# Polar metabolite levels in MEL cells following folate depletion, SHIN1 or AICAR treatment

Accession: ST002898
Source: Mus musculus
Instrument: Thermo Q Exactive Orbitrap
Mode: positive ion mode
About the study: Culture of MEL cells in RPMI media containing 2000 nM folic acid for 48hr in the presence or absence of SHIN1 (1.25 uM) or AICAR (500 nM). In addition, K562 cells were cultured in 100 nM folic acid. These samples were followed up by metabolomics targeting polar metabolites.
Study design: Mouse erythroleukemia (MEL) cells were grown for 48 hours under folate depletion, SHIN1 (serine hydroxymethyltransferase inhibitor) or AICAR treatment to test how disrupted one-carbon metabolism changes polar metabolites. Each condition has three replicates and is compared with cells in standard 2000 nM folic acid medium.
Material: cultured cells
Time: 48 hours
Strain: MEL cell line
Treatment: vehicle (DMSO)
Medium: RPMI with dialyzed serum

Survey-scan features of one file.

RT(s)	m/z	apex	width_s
1074	910.722	2.2e5	14
1074	506.874	2.2e5	10
1076	435.856	1.2e6	16
1076	539.848	9.8e5	17
1076	884.795	9.4e5	20
1076	643.839	8.8e5	18
1076	550.839	5.7e5	20
1076	791.795	5.5e5	17
1076	886.766	4.1e5	14
1076	954.685	3.6e5	18
1076	655.331	2.8e5	7
1076	613.340	2.7e5	10
1076	728.322	2.4e5	11
1076	381.878	8.8e5	21
1077	128.948	1.6e6	7
1077	665.821	7.6e5	17
1077	811.804	6.5e5	16
1077	866.760	3.5e5	14
1078	128.915	6.7e5	16
1078	340.904	2.4e5	20
1080	234.930	7.2e5	10
1080	128.963	5.6e5	20
1080	169.950	5.1e5	27
1080	128.994	4.6e5	17
1080	274.926	3.9e5	20
1080	527.826	3.4e5	6
1080	589.826	2.9e5	13
1080	274.923	2.9e5	23
1080	673.807	2.6e5	16
1080	474.843	2.5e5	9
1080	308.886	2.4e5	27
1080	358.881	2.3e5	9
1080	600.817	2.2e5	10
1081	234.908	5.2e5	9
1081	704.807	3.1e5	11
1081	735.809	2.8e5	9
1081	777.799	2.5e5	13
1083	78.956	1.5e6	7
1083	505.844	2.8e5	9
1083	622.798	2.5e5	13
